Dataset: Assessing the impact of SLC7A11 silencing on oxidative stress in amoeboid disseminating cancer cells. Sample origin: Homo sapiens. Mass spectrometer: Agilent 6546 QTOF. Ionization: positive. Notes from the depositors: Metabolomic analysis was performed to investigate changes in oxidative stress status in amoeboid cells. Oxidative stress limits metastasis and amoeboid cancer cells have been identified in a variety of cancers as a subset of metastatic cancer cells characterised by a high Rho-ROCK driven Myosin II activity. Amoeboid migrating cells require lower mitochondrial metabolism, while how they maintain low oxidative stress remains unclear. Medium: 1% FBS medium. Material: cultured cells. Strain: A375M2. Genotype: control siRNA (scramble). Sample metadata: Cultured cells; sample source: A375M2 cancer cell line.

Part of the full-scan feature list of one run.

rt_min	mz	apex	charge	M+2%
2.89	102.951	5.9e3	-	-
2.89	299.885	5.6e3	-	-
2.89	260.895	5.5e3	1	-
2.89	131.472	5.4e3	-	-
2.89	466.848	5.0e3	-	-
2.89	190.899	5.0e3	-	-
2.91	100.963	2.4e4	-	-
2.91	138.972	1.9e4	-	-
2.91	266.926	1.8e4	-	-
2.91	144.946	1.8e4	-	-
2.91	334.890	1.2e4	-	-
2.91	109.963	1.1e4	-	-
2.91	448.869	8.0e3	-	-
2.91	145.446	7.5e3	-	-
2.91	140.970	6.9e3	-	-
2.91	145.945	6.8e3	-	-
2.91	244.912	6.1e3	-	-
2.91	222.942	5.8e3	-	-
2.91	335.890	5.7e3	-	-
2.91	308.942	5.6e3	-	-
2.91	206.894	5.3e3	-	-
2.91	268.947	5.1e3	-	-
2.91	139.973	5.1e3	-	-
2.92	222.888	6.4e3	-	-
2.92	450.869	5.3e3	-	-
2.92	943.986	5.1e3	-	-
2.94	288.909	8.9e3	-	-
2.94	218.930	8.5e3	-	-
2.94	334.902	7.7e3	-	-
2.94	959.962	6.6e3	-	-
2.96	406.948	2.5e4	-	-
2.96	310.890	1.1e4	-	-
2.96	428.930	1.0e4	-	-
2.96	218.186	9.4e3	-	-
2.96	144.102	9.3e3	-	-
2.96	126.127	7.5e3	-	-
2.96	334.915	6.7e3	-	-
2.97	272.944	1.9e4	-	-
2.97	332.873	1.1e4	-	-
2.97	356.908	8.2e3	-	-
2.97	722.857	7.7e3	-	-
2.97	468.849	7.5e3	-	-
2.97	790.843	7.4e3	-	-
2.97	204.956	7.4e3	-	-
2.97	288.919	7.1e3	-	-
2.97	263.145	5.7e3	-	-
2.97	808.778	5.0e3	-	-
2.99	164.920	1.9e4	-	-
2.99	408.918	1.0e4	-	-
2.99	680.867	1.0e4	-	-
2.99	400.860	9.8e3	-	-
2.99	748.854	9.0e3	-	-
2.99	672.812	8.6e3	-	-
2.99	340.931	8.6e3	-	-
2.99	604.823	8.3e3	-	-
2.99	536.835	8.3e3	-	-
2.99	740.800	8.3e3	-	-
2.99	612.878	8.2e3	-	-
2.99	544.892	7.1e3	-	-
2.99	808.790	7.0e3	-	-
2.99	232.907	6.3e3	-	-
2.99	952.816	6.0e3	-	-
2.99	504.854	4.9e3	-	-
3.01	264.898	2.4e4	-	-
3.01	626.816	1.9e4	-	-
3.01	830.778	1.8e4	-	-
3.01	558.830	1.8e4	-	-
3.01	974.810	1.5e4	-	-
3.01	898.765	1.5e4	-	-
3.01	966.753	1.1e4	-	-
3.01	1042.796	1.0e4	-	-
3.01	446.885	8.7e3	-	-
3.01	332.886	8.3e3	-	-
3.01	786.823	8.2e3	-	-
3.01	854.811	7.8e3	-	-
3.01	718.835	7.6e3	-	-
3.01	514.872	7.1e3	-	-
3.01	294.938	7.0e3	-	-
3.01	302.854	6.7e3	-	-
3.01	106.950	6.5e3	-	-
3.01	1034.740	6.2e3	-	-
3.01	650.848	6.1e3	-	-
3.01	1110.782	5.5e3	-	-
3.01	778.761	5.2e3	-	-
3.01	914.735	5.0e3	-	-
3.02	634.875	2.7e4	-	-
3.02	422.855	2.6e4	-	-
3.02	490.842	2.5e4	-	-
3.02	694.803	2.2e4	-	-
3.02	906.823	2.2e4	-	-
3.02	762.791	1.8e4	-	-
3.02	378.899	9.0e3	-	-
3.02	162.950	7.1e3	-	-
3.02	582.859	6.8e3	-	-
3.02	1102.726	6.1e3	-	-
3.02	922.796	5.6e3	-	-
3.02	990.776	5.4e3	-	-
3.02	846.747	5.3e3	-	-
3.02	642.785	5.3e3	-	-
3.04	202.886	9.3e3	-	-
3.04	826.747	5.1e3	-	-
3.06	328.852	1.7e4	-	-
3.06	600.801	9.3e3	-	-
3.06	532.813	8.1e3	-	-
3.07	288.859	1.8e4	-	-
3.07	306.870	1.3e4	-	-
3.07	244.870	9.9e3	-	-
3.07	180.903	8.4e3	-	-
3.07	364.828	5.4e3	-	-
3.21	285.995	5.3e3	-	-
3.21	254.823	5.2e3	-	-
3.22	206.055	2.0e4	-	-
3.22	367.139	8.1e3	-	-
3.22	146.981	7.7e3	-	-
3.24	184.082	2.1e4	-	-
3.24	441.175	1.9e4	1	-
3.24	463.158	9.1e3	-	-
3.24	130.050	8.4e3	-	-
3.24	207.014	5.7e3	-	-
3.26	553.168	9.7e3	-	-
3.26	199.036	5.6e3	-	-
3.26	236.992	5.5e3	-	-
3.27	338.049	8.1e3	-	-
3.27	240.099	5.3e3	-	-
3.29	164.029	2.0e4	-	-
3.31	205.067	7.2e3	-	-
3.31	355.045	5.5e3	-	-
3.32	170.042	1.7e4	-	-
3.32	229.980	1.0e4	-	-
3.32	596.039	9.8e3	-	-
3.32	169.058	7.7e3	-	-
3.32	574.056	7.0e3	-	-
3.32	715.996	6.2e3	-	-
3.32	174.997	5.6e3	-	-
3.32	349.938	5.2e3	-	-
3.34	405.022	2.5e4	1	-
3.34	383.040	1.7e4	1	-
3.34	142.948	1.6e4	-	-
3.34	524.980	1.3e4	-	-
3.34	102.055	8.6e3	-	-
3.34	546.962	7.6e3	-	-
3.34	453.923	7.3e3	-	-
3.34	502.999	6.4e3	-	-
3.34	311.983	5.7e3	-	-
3.34	212.043	5.7e3	-	-
3.34	186.016	5.7e3	-	-
3.36	355.946	1.8e4	-	-
3.36	271.964	1.4e4	-	-
3.36	611.025	8.7e3	-	-
3.36	246.181	8.4e3	-	-
3.36	633.006	6.7e3	1	-
3.36	273.961	6.6e3	-	-
3.36	475.905	6.4e3	-	-
3.36	136.048	6.0e3	-	-
3.37	164.128	2.4e4	1	-
3.37	250.093	1.5e4	1	-
3.37	140.068	1.1e4	-	-
3.37	120.102	1.1e4	-	-
3.37	219.026	6.3e3	-	-
3.39	399.143	1.3e4	1	-
3.41	222.888	5.0e3	-	-
3.42	125.047	1.3e4	-	-
3.42	180.904	1.2e4	-	-
3.42	108.044	8.6e3	-	-
3.42	186.912	6.6e3	-	-
3.42	306.870	5.8e3	-	-
3.44	119.060	1.8e4	1	-
3.44	110.060	1.0e4	-	-
3.44	109.076	6.8e3	-	-
3.44	138.082	5.3e3	-	-
3.47	412.035	8.8e3	-	-
3.47	132.987	5.0e3	-	-
3.49	370.050	1.7e4	1	-
3.49	474.034	1.3e4	1	-
3.49	292.102	1.3e4	1	-
3.49	274.091	1.3e4	-	-
3.49	793.991	1.0e4	1	-
3.49	244.079	8.6e3	-	-
3.49	204.086	7.7e3	-	-
3.49	731.990	5.8e3	1	47
3.49	668.023	5.3e3	-	-
3.49	696.014	5.0e3	-	-
3.51	426.990	1.9e4	1	-
3.51	630.069	1.7e4	-	-
3.51	652.070	8.0e3	-	-
3.51	336.066	5.1e3	-	-
3.52	129.065	1.1e4	-	-
3.52	224.906	5.3e3	-	-
3.52	922.004	4.9e3	1	-
3.54	242.917	1.9e4	-	-
3.54	264.898	1.1e4	-	-
3.54	365.105	7.5e3	-	-
3.54	1054.339	5.7e3	1	-
3.54	106.086	5.2e3	-	-
3.56	113.029	1.0e4	-	-
3.56	892.288	5.0e3	1	-
3.57	170.032	1.1e4	-	-
3.57	176.040	9.0e3	-	-
3.57	715.887	5.9e3	-	-
3.59	595.929	1.8e4	1	-
3.59	115.050	1.4e4	-	-
3.59	749.910	1.2e4	1	-
3.59	727.929	1.1e4	-	-
3.59	589.917	9.2e3	-	-
3.59	639.071	7.8e3	-	-
3.59	705.014	7.4e3	-	-
3.59	693.906	7.1e3	-	-
3.59	771.892	6.3e3	-	-
3.61	116.070	2.1e4	-	-
3.61	567.933	1.9e4	1	16
3.61	263.146	1.8e4	-	-
3.61	545.951	1.8e4	1	-
3.61	661.051	1.4e4	-	-
3.61	133.074	1.2e4	-	-
3.61	1058.956	9.5e3	1	-
3.61	1036.977	7.2e3	-	-
3.61	1080.938	5.3e3	-	-
3.61	705.946	5.3e3	-	-
3.61	394.929	5.2e3	-	-
3.62	335.094	2.2e4	1	-
3.62	568.183	1.2e4	-	-
3.62	280.898	1.0e4	-	-
3.62	730.236	7.6e3	-	-
3.62	216.897	6.5e3	-	-
3.62	376.918	6.0e3	-	-
3.64	471.999	2.4e4	1	-
3.64	271.223	1.9e4	-	-
3.64	152.056	1.8e4	-	-
3.64	524.056	1.3e4	-	-
3.64	119.035	1.3e4	-	-
3.64	141.065	1.1e4	-	-
3.64	862.060	9.9e3	1	-
3.64	324.059	9.2e3	-	-
3.64	330.059	9.0e3	-	-
3.64	565.965	8.9e3	-	-
3.64	444.031	8.8e3	-	-
3.64	370.051	8.1e3	-	-
3.64	466.012	7.9e3	-	-
3.64	170.117	6.7e3	-	-
3.64	487.994	6.4e3	-	-
3.64	394.931	6.0e3	-	-
3.64	148.060	5.7e3	-	-
3.64	314.963	5.3e3	-	-
3.64	702.067	5.1e3	-	-
3.66	708.078	2.3e4	1	-
3.66	200.139	2.0e4	-	-
3.66	155.081	1.8e4	-	-
3.66	545.977	1.7e4	1	-
3.66	343.233	1.3e4	-	-
3.66	313.223	1.2e4	-	-
3.66	357.249	1.1e4	1	-
3.66	368.022	1.0e4	-	-
3.66	110.071	9.7e3	-	-
3.66	884.041	8.4e3	-	-
3.66	465.984	7.9e3	-	-
3.66	806.055	7.5e3	-	-
3.66	493.980	6.8e3	-	-
3.66	155.118	6.3e3	-	-
3.66	102.055	6.2e3	-	-
3.66	101.060	6.2e3	-	-
3.66	110.060	5.9e3	-	-
3.66	828.035	5.6e3	-	-
3.66	685.281	5.6e3	-	-
3.66	178.144	5.5e3	-	-
3.66	178.086	5.3e3	-	-
3.66	146.081	5.2e3	-	-
3.66	766.039	5.1e3	-	-
3.66	361.181	4.9e3	-	-
3.67	340.270	2.1e4	1	-
3.67	567.960	1.8e4	1	-
3.67	183.112	1.8e4	-	-
3.67	150.077	1.5e4	-	-
3.67	523.997	1.1e4	-	-
3.67	158.117	8.9e3	-	-
3.67	371.228	7.3e3	-	-
3.67	252.170	6.2e3	-	-
3.67	405.208	6.1e3	-	-
3.67	100.075	5.5e3	-	-
3.67	235.118	5.5e3	-	-
3.67	281.124	4.9e3	-	-
3.69	589.941	1.0e4	1	-
3.69	142.948	8.8e3	-	-
3.69	635.143	6.0e3	-	-
3.69	561.944	5.5e3	-	-
3.69	129.078	5.1e3	-	-
3.69	613.158	5.0e3	1	-
3.71	162.112	1.6e4	-	-
3.71	122.060	1.1e4	-	-
3.71	583.925	6.8e3	-	-
3.72	384.857	5.5e3	-	-
3.74	137.071	2.4e4	-	-
3.74	164.930	2.3e4	-	-
3.76	465.317	1.5e4	1	-
3.76	115.123	9.8e3	-	-
3.76	922.003	9.0e3	-	-
3.76	362.875	8.5e3	-	-
3.76	334.876	7.8e3	-	-
3.76	116.089	6.0e3	-	-
3.77	169.097	2.5e4	1	-
3.77	214.154	1.5e4	-	-
3.79	209.128	2.4e4	-	-
3.79	272.160	2.0e4	1	-
3.79	314.207	1.4e4	1	-
3.79	102.091	1.3e4	-	-
3.79	229.154	1.1e4	-	-
3.79	200.974	7.8e3	-	-
3.79	294.142	5.6e3	-	-
3.79	181.097	5.2e3	-	-
3.79	609.322	5.1e3	-	-
3.81	298.097	9.8e3	-	-
3.81	330.202	9.6e3	-	-
3.81	262.128	7.4e3	-	-
3.81	248.149	6.4e3	-	-
3.81	355.234	4.9e3	-	-
3.82	136.931	2.4e4	-	-
3.82	241.154	2.2e4	1	-
3.82	106.065	1.6e4	-	-
3.82	343.233	1.0e4	1	-
3.82	203.052	9.6e3	-	-
3.82	250.092	9.1e3	-	-
3.82	102.943	6.9e3	-	-
3.82	178.992	5.9e3	-	-
3.82	267.145	5.2e3	-	-
3.82	178.086	5.0e3	-	-
3.84	202.924	2.2e4	-	-
3.84	356.858	7.4e3	-	-
3.84	312.894	5.8e3	-	-
3.86	170.081	2.6e4	-	-
3.86	440.861	1.1e4	-	-
3.86	462.843	8.5e3	-	-
3.87	120.953	6.8e3	-	-
3.89	264.898	1.3e4	-	-
3.89	123.067	8.8e3	-	-
3.91	224.906	1.2e4	-	-
3.91	124.083	5.3e3	-	-
3.91	348.939	5.0e3	-	-
3.92	153.074	2.1e4	-	-
3.92	424.101	5.6e3	-	-
3.94	130.050	1.7e4	-	-
3.94	258.120	8.4e3	-	-
3.94	241.079	7.1e3	-	-
3.94	221.018	6.7e3	-	-
3.94	162.050	5.7e3	-	-
3.94	446.083	5.1e3	-	-
3.97	195.112	1.8e4	1	-
3.97	280.091	1.2e4	-	-
3.97	138.066	8.9e3	-	-
3.97	363.092	8.3e3	-	-
3.97	331.996	7.8e3	-	-
3.97	353.978	5.3e3	-	-
3.97	241.117	5.1e3	-	-
4.01	922.007	2.6e4	-	-
4.02	203.222	4.9e3	-	-
4.06	434.845	1.7e4	-	-
4.06	456.827	1.2e4	-	-
4.06	450.812	7.0e3	-	-
4.06	654.771	5.5e3	-	-
4.07	652.048	6.1e3	-	-
4.07	959.962	5.2e3	-	-
4.09	246.934	1.7e4	-	-
4.09	302.891	9.7e3	-	-
4.09	228.923	8.6e3	-	-
4.09	298.870	7.6e3	-	-
4.09	632.789	7.4e3	-	-
4.11	258.882	1.1e4	-	-
4.11	428.035	6.4e3	-	-
4.11	450.017	6.0e3	-	-
4.12	218.889	1.3e4	-	-
4.12	180.930	1.2e4	-	-
4.12	121.051	9.8e3	-	-
4.14	214.927	1.1e4	-	-
4.16	116.941	1.5e4	-	-
4.16	102.925	1.3e4	-	-
4.16	278.906	8.7e3	-	-
4.16	943.990	6.0e3	-	-
4.16	117.931	5.5e3	-	-
4.19	428.829	1.5e4	-	-
4.19	923.009	6.9e3	-	-
4.19	552.853	5.0e3	-	-
4.22	418.878	9.3e3	-	-
4.22	326.930	5.2e3	-	-
4.22	626.773	4.9e3	-	-
4.24	352.910	2.5e4	-	-
4.24	368.876	1.2e4	-	-
4.24	354.887	7.3e3	-	-
4.24	304.949	5.8e3	-	-
4.24	138.974	5.1e3	-	-
4.26	220.019	2.3e4	-	-
4.26	411.946	1.3e4	1	-
4.26	139.023	1.1e4	-	-
4.26	292.957	9.2e3	-	-
4.26	314.950	8.6e3	-	-
4.26	242.000	8.1e3	-	-
4.26	182.963	7.5e3	-	-
4.26	109.991	7.0e3	-	-
4.26	176.947	6.6e3	-	-
4.26	433.928	6.5e3	-	-
4.26	351.994	5.3e3	-	-
4.26	587.909	4.9e3	-	-
4.27	330.012	2.4e4	-	-
